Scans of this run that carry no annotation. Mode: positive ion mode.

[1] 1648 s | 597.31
mass/charge,Intensity
298.86,265
354.75,290
361.67,281
417.59,411
466.70,649
480.83,303
485.01,566
540.97,382
578.93,999
595.67,340

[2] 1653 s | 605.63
mass/charge,Intensity
313.63,111
369.56,234
425.63,252
478.39,98
482.85,200
493.16,999
514.46,78
549.24,801
595.09,984
596.10,118

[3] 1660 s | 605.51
mass/charge,Intensity
313.54,108
369.28,107
370.10,97
425.53,272
436.97,108
482.89,92
493.24,672
549.17,515
595.06,999
596.04,118

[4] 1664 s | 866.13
mass/charge,Intensity
334.76,132
348.77,70
352.43,103
380.28,80
474.99,999
491.47,128
492.34,303
504.96,140
506.10,480
506.73,238

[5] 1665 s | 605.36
mass/charge,Intensity
257.05,98
306.59,102
369.51,125
410.00,132
417.34,120
425.22,255
428.62,99
493.11,646
549.17,895
595.03,999

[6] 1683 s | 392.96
mass/charge,Intensity
149.00,999
149.95,697
150.95,92
166.74,604
167.68,311
260.12,63
261.57,139
278.69,330
279.73,867
280.87,107

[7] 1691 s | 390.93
mass/charge,Intensity
112.57,39
148.97,999
166.80,458
260.35,180
278.71,674

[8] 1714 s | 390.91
mass/charge,Intensity
148.99,999
166.72,612
260.53,128
278.72,627

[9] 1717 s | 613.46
mass/charge,Intensity
319.68,366
386.74,354
418.96,310
461.81,423
462.74,866
498.69,999
522.94,373
560.76,254
573.96,391
575.09,700

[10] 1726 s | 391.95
mass/charge,Intensity
112.69,54
148.98,999
166.74,484
259.95,59
260.61,101
278.66,849

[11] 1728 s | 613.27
mass/charge,Intensity
208.45,277
221.07,127
255.97,151
278.12,145
368.33,263
418.51,514
463.19,215
574.94,999
594.64,735
611.08,219

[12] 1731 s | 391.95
mass/charge,Intensity
148.99,999
166.11,41
166.80,405
260.43,185
278.72,610

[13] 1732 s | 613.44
mass/charge,Intensity
278.77,283
385.03,565
385.98,353
418.08,350
418.94,439
462.81,916
498.54,999
500.44,290
574.93,871
609.96,375

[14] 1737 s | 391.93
mass/charge,Intensity
148.98,999
150.01,34
166.78,553
260.40,208
278.72,722
279.69,35

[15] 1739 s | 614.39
mass/charge,Intensity
462.67,819
463.92,999
480.32,686
498.39,883
501.98,486
558.07,668
569.12,883
574.86,703
575.84,439
611.18,459

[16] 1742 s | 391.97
mass/charge,Intensity
148.98,999
166.74,619
259.79,52
260.55,134
278.76,747

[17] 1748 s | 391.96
mass/charge,Intensity
112.48,40
149.01,999
166.74,572
259.16,31
260.36,215
278.74,860
279.74,57

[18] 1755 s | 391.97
mass/charge,Intensity
149.00,999
166.12,35
166.74,504
259.69,49
260.52,234
278.73,837

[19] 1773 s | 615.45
mass/charge,Intensity
212.35,138
291.85,194
344.99,265
362.31,138
405.34,230
502.59,158
558.55,154
569.13,476
570.03,999
571.04,645

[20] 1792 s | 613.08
mass/charge,Intensity
238.73,652
286.91,376
386.76,454
416.63,669
453.61,491
462.29,610
496.96,665
497.87,999
556.65,500
567.03,605

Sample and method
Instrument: LCQ Advantage
Run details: run type: medium control; treatment: taurolithocholic acid (TLCA)
Dataset: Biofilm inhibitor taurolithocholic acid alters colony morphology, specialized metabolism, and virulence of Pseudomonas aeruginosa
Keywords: Bile acids, biofilms, taurolithocholic acid
